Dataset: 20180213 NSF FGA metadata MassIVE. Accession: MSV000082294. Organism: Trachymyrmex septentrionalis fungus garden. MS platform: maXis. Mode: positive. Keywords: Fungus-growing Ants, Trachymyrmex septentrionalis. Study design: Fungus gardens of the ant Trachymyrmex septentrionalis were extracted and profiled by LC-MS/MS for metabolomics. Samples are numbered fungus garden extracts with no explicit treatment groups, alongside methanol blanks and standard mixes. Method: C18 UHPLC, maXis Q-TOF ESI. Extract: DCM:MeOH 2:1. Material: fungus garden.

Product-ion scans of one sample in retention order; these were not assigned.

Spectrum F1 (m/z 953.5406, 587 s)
563.2258	100
619.2833	66
731.4167	43
675.3475	38
163.1099	30
732.4166	26
676.3627	24
564.2192	23
620.2924	18
205.1190	16
729.2994	15
711.2836	15
768.3561	10
621.2964	9

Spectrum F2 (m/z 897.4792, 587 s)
563.2228	100
675.3491	51
620.2953	42
107.0485	36
564.2297	35
619.2907	30
676.3586	30
163.1087	25
621.2938	15
415.1705	14
711.3043	12
563.1693	12
149.0583	10
471.2314	10

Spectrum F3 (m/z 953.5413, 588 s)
563.2256	100
619.2885	66
675.3534	48
731.4167	48
564.2285	34
620.2949	29
415.1708	20
163.1102	17
732.4240	17
621.2938	14
565.2336	12
729.3021	9
677.3603	8
107.0426	7

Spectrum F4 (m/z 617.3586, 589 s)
219.1718	100
351.1253	33
220.1753	26
333.1191	22
335.0978	14
513.2521	9
334.2903	9
335.2560	9
257.1664	9
456.0016	9
321.1328	9
615.6082	9
159.0809	9
336.1215	9

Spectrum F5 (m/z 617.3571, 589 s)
219.1716	100
220.1747	16
333.1138	15
351.1176	14
336.1299	13
107.0437	11
335.0826	11
477.7639	10
615.3442	10
317.0812	8
614.4099	8
551.2870	8
615.5840	7
347.0714	7

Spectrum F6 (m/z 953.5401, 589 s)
563.2272	100
619.2894	51
675.3549	50
564.2304	45
731.4139	41
415.1757	26
732.4138	20
149.0576	16
676.3845	15
733.4177	10
223.0682	9
872.5688	9
471.1846	9
160.0858	8

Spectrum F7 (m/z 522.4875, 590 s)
238.2500	100
284.2546	65
226.2494	46
239.2532	13
95.0852	12
285.2588	11
272.2540	9
109.1001	8
227.2556	5
273.2590	4
284.2189	4
123.1243	4
228.2574	4
238.2004	3

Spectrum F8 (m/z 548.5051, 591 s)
252.2672	100
305.1335	39
238.2530	30
298.2705	18
193.0111	14
95.0827	13
284.2519	11
194.0145	10
167.9905	9
285.2592	8
299.2799	6
239.2412	6
224.2194	5
306.2736	5

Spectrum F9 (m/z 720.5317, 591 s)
720.5354	100
452.2996	47
593.3775	41
608.4145	40
564.4201	34
453.2169	30
594.3755	21
453.3005	21
165.1196	19
123.1160	18
549.3896	17
609.4288	16
205.1312	16
338.2182	16

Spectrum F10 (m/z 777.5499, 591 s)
777.5473	100
719.5253	51
267.0857	30
720.5110	26
775.5317	26
327.0798	23
285.0944	18
666.4132	13
221.0874	12
453.2119	12
717.5101	12
496.2071	12
536.9729	12
280.1418	11

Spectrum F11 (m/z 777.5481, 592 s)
777.5492	100
775.5364	53
267.0894	45
719.5158	43
285.0988	30
720.5181	28
593.3880	23
193.0858	19
494.2910	19
665.4169	19
175.1395	18
178.0861	17
219.1146	17
665.6887	16

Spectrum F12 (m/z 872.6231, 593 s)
872.6201	100
362.1530	12
812.6180	11
814.6161	7
316.1510	7
286.1494	6
859.5417	6
136.0417	6
381.1802	6
813.6398	6
378.1482	5
431.2190	5
318.1307	5
382.2320	5

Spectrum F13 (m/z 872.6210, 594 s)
872.6215	100
812.5812	10
362.1571	8
870.5978	7
700.4685	5
325.1308	5
623.0464	4
380.1712	4
363.1759	4
761.5051	4
813.6009	4
593.1827	4
316.1600	3
334.1753	3

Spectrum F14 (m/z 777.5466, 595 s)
777.5544	100
453.2245	46
219.1730	45
267.0833	42
719.5131	42
775.5275	41
774.5823	33
775.6011	30
512.3624	29
511.3592	28
454.2353	24
294.1941	19
305.1943	19
327.0948	18

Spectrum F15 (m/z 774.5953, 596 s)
511.3514	100
774.5980	82
219.1736	66
512.3597	49
267.0858	30
759.5643	24
497.3441	22
293.1895	20
257.1055	19
553.4096	18
285.0956	17
568.4321	17
717.5125	16
555.4045	16

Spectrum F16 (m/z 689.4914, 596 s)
689.4992	100
577.3792	20
465.2412	11
554.4481	7
161.0570	6
221.0440	5
133.0938	5
686.8224	5
286.1408	5
555.4583	5
578.4020	5
163.1507	5
209.0857	4
377.3203	4

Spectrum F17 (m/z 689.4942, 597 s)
689.4936	100
577.3816	27
465.2500	11
218.1074	7
366.2313	7
578.3546	7
216.0671	6
206.8900	6
116.0715	5
233.2282	5
296.1926	5
325.1342	5
605.4869	5
232.9129	4

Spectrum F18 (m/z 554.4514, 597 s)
554.4512	100
226.2496	9
189.1729	6
297.2568	6
471.4112	6
196.1709	5
486.4268	5
115.9576	4
406.2790	4
354.1707	4
179.0271	4
224.2353	4
288.2354	4
368.0279	4

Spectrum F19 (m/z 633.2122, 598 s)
466.2236	100
354.0978	50
410.1606	41
633.2144	37
396.1464	33
299.2390	32
187.1105	31
467.2248	26
340.0815	21
203.0875	20
243.1760	19
159.1133	17
397.1501	14
245.1341	14

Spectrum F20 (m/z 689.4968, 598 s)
689.4921	100
577.3694	38
465.2545	12
578.3773	10
633.4291	8
200.9081	5
466.3268	4
554.4466	4
110.9960	4
579.3682	4
242.1001	4
555.4421	4
466.2470	4
204.0508	4

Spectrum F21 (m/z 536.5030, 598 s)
252.2671	100
226.2508	66
298.2707	41
253.2686	20
227.2529	18
272.2536	15
363.7892	6
453.7924	6
408.7866	5
336.8082	5
299.2741	4
169.0181	4
149.0537	4
273.2604	4

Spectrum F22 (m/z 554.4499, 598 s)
554.4498	100
254.2471	18
231.0730	17
227.2532	17
333.7227	16
552.6322	15
181.1217	14
552.5361	12
151.9813	11
245.2247	11
551.8759	11
430.0100	10
465.2318	10
291.1548	9

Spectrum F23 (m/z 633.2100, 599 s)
633.2117	100
354.0974	79
340.0802	75
466.2224	73
410.1612	48
396.1529	47
631.4901	32
467.2224	31
411.1510	29
299.2480	24
355.1004	23
229.1565	23
268.1279	22
181.0563	21

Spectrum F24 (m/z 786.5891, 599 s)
786.5811	100
138.0548	27
204.0860	23
784.5616	14
186.0760	14
674.4470	13
126.0519	9
741.4933	6
144.0645	5
672.4323	4
562.3179	4
279.0883	4
298.1354	4
575.4113	4

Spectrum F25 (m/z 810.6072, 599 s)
204.0858	100
138.0520	78
186.0751	64
168.0631	55
126.0529	37
806.5750	25
807.5731	25
144.0670	22
139.0581	19
392.2049	18
98.0754	18
205.0890	17
244.1366	14
336.1433	13

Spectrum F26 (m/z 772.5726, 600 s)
335.2139	100
772.5693	91
391.2796	53
194.1277	26
207.1272	22
219.1748	22
769.3068	20
715.5712	18
322.2080	18
322.2537	17
229.0243	16
166.0907	14
336.2233	14
208.9799	13

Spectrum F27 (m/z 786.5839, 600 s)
786.5860	100
784.5634	13
784.5923	12
674.4617	9
672.4310	6
126.0507	5
204.0874	5
562.3452	4
168.0632	4
675.4653	3
137.1351	3
298.1167	3
157.0752	3
375.1411	2

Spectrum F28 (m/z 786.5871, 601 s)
786.5831	100
784.5681	19
674.4637	12
672.4511	6
241.0667	5
674.5154	5
204.0854	4
107.0447	3
675.4843	3
675.4493	3
138.0525	3
479.0566	3
730.5602	3
621.8439	3

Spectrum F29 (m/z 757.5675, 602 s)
757.5711	100
645.4435	13
515.3784	9
691.5176	4
646.4685	4
431.2395	4
363.1734	3
404.2432	3
453.1112	3
322.3121	3
181.1247	3
175.0320	3
516.3964	3
403.2638	2

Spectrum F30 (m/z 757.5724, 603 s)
757.5698	100
645.4495	19
755.5131	8
432.2370	8
431.2404	8
516.3803	7
646.4448	7
515.3761	6
561.3800	5
363.1780	5
691.5143	4
737.9365	4
543.3878	4
580.3224	4

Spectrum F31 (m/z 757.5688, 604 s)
757.5582	100
691.5095	24
646.4583	23
431.2438	16
195.0005	15
689.4802	14
205.0971	14
544.3743	13
308.9060	12
387.2554	12
138.1255	12
191.1387	12
167.9881	11
689.3649	11

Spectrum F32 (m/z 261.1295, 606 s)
261.1274	100
184.0982	25
168.0760	17
131.0604	12
148.0267	11
163.0849	10
206.8812	10
193.8699	9
202.8544	8
218.8798	7

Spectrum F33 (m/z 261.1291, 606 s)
261.1299	100
206.1404	14
191.0735	11
167.0688	11
184.0940	10
255.8660	10
161.0800	10
259.0962	9
141.1335	8
259.1181	7
250.0157	5

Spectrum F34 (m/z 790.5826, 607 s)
790.5792	100
678.4565	39
786.5446	38
195.1720	23
787.5870	22
299.1124	22
787.0446	18
481.2429	18
787.5135	17
577.3665	16
352.1750	15
504.1150	14
204.0757	13
409.2175	13

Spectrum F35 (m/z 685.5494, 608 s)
685.5490	100
373.2822	64
374.2869	14
682.5793	12
115.0852	11
141.0626	6
577.3718	6
683.5530	5
333.1040	5
121.0555	5
370.3103	5
347.7867	5
429.2017	5
133.0936	4

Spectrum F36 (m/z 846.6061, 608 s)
846.6023	100
564.3441	38
138.0549	10
565.3493	9
204.0818	7
168.0606	6
443.3186	6
117.9615	5
147.0595	5
100.1130	5
186.0520	5
515.2289	5
643.5092	5
361.2688	4

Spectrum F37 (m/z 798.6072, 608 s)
186.0750	100
204.0830	79
138.0542	42
126.0538	39
168.0639	31
144.0639	18
795.3364	16
794.5674	13
194.9948	12
794.0178	12
307.2011	10
151.0565	10
223.0932	8
311.1613	7

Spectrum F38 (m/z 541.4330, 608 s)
541.4366	100
401.2778	51
261.1241	38
402.2786	20
329.0847	19
187.0426	16
355.1402	15
479.4027	15
254.0653	14
539.3253	13
479.3492	13
282.2759	13
284.8045	13
247.1145	12

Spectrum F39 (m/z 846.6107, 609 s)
846.6006	100
564.3550	16
259.0502	7
204.0818	7
126.0503	5
552.9051	5
565.3699	5
692.4192	5
565.3460	5
575.3194	5
529.5005	5
389.2260	5
843.6224	4
563.8844	4

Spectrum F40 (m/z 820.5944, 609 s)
820.5915	100
564.3491	14
107.0852	8
157.1238	7
138.0509	6
538.3159	6
126.0530	6
817.5771	5
603.4399	5
138.0722	5
204.0820	4
567.2475	4
219.1346	4
136.1177	4

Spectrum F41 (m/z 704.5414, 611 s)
322.1630	100
304.1551	93
350.1563	83
434.2901	83
190.1207	77
286.1437	74
704.5493	72
462.2853	37
305.1575	36
215.0426	34
323.1694	34
435.2893	31
245.1128	22
332.1487	21

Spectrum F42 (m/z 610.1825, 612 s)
355.0664	100
299.0577	58
285.0075	53
221.0833	49
266.9969	44
356.0676	34
400.9823	32
357.0694	30
239.0968	29
281.0478	26
267.9934	21
149.0429	19
418.9940	16
167.0554	16

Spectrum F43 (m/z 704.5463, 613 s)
322.1620	100
286.1415	89
434.2874	71
304.1521	59
245.1172	48
704.5447	34
350.1532	32
462.2829	31
190.1212	27
591.3870	21
435.2890	21
323.1658	17
592.4251	16
262.1471	16

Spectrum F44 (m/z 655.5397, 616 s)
655.5391	100
373.2829	75
374.2870	13
116.0684	8
652.4371	6
115.0836	6
384.0858	5
370.3112	5
318.9861	4
350.2852	4
352.3045	4
371.0070	4
613.5325	4
285.1203	4

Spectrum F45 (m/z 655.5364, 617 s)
655.5400	100
373.2836	37
374.2865	11
352.2803	4
373.2336	3
652.4478	2
618.3951	2
264.1991	2
133.1000	2
313.3080	2
147.1169	2
161.0814	2
375.2786	2
370.3055	2

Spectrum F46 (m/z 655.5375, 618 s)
655.5384	100
373.2779	47
374.2808	9
375.2869	3
115.0826	3
351.3016	3
370.3075	2
589.4742	2
448.8836	2
119.0821	2
383.1529	2
374.2021	1
212.2438	1
370.2808	1

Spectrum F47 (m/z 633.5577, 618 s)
115.0831	100
237.2167	59
351.3032	49
369.3097	42
630.5402	37
173.0777	23
115.1043	21
333.2893	21
116.0869	19
219.1982	19
631.4698	18
374.2749	18
589.4459	18
362.3374	17

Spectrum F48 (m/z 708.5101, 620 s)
551.3265	100
607.3897	88
495.2666	80
663.4518	78
608.3922	42
552.3338	36
496.2691	27
664.4554	25
439.2044	21
553.3339	11
665.4599	8
708.5023	7
497.2722	7
498.2489	6

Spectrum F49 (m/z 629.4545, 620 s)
629.4559	100
373.2873	9
109.0257	6
173.0737	5
407.0054	5
308.2950	5
217.9080	5
297.1402	5
337.9612	5
504.9234	5
586.4281	5
231.0740	4
560.1288	4
430.0227	4

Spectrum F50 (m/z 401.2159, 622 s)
352.6745	100
353.6753	67
353.1853	40
115.9610	33
293.9602	20
339.9879	19
159.9765	17
354.1791	17
248.0694	15
354.6739	14
192.1488	13
399.3057	13
329.9754	12
250.0615	11

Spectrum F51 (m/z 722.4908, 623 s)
685.4315	100
495.2615	19
551.3252	17
607.3864	11
686.4360	7
663.4511	6
496.2641	6
552.3286	4
439.2018	4
608.3929	4
664.4512	3

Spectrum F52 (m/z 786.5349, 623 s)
124.0848	100
495.2721	28
607.3922	22
551.3314	19
123.0895	19
552.3290	17
663.4518	15
126.0764	12
125.0787	12
608.4038	11
439.1953	9
128.0815	6
667.8030	6
705.0191	5

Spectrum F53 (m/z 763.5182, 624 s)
101.0687	100
98.0688	12
664.5298	10
761.5526	10
664.3586	9
352.8112	8
705.3788	8
583.3820	8
102.0581	8
413.2777	8
625.5243	8
637.3347	7
327.0731	7
607.3933	7

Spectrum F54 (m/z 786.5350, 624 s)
124.0843	100
551.3279	49
125.0804	29
495.2722	23
663.4474	21
664.4632	18
607.3939	14
229.0576	9
556.7747	9
460.8941	8
123.0377	8
123.0959	8
329.1883	8
439.2032	7

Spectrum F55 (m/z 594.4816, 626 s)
594.4833	100
266.2813	20
555.4537	19
401.2823	14
237.1124	13
415.2910	13
556.4932	13
358.3075	12
325.2132	11
476.3012	11
592.4696	11
310.0371	10
252.9606	10
213.1591	10

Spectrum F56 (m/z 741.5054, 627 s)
741.5137	100
685.4394	14
615.3759	13
194.1227	9
217.0551	9
600.4885	8
616.4924	8
190.0443	8
681.4056	8
257.2167	8
469.1929	8
681.2979	7
559.3705	7
737.4547	7

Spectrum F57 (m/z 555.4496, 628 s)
555.4425	100
553.3470	63
189.9936	47
318.9998	36
254.0785	33
473.4183	33
443.2253	31
343.1722	30
213.0358	29
497.2831	29
449.1777	28
159.9759	26
423.1303	24
413.1133	22

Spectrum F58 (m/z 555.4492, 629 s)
555.4428	100
293.2267	63
154.0249	51
415.2920	50
195.0772	49
167.9857	48
121.0919	46
511.3573	45
363.0115	38
287.2315	35
553.4124	35
217.0755	33
204.9786	32
243.1042	32

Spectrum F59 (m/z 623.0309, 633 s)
540.0070	100
623.0280	79
558.0168	48
477.9878	42
475.9953	34
331.9554	26
541.0099	24
351.9611	21
415.9706	19
457.9836	16
393.9714	14
455.9848	11
413.9774	11
414.9671	11

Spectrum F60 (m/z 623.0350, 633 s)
623.0286	100
540.0046	87
477.9862	58
558.0121	28
455.9863	28
475.9914	24
331.9515	23
393.9700	23
413.9807	20
269.9345	19
541.0068	16
394.9666	14
289.9478	12
415.9708	11
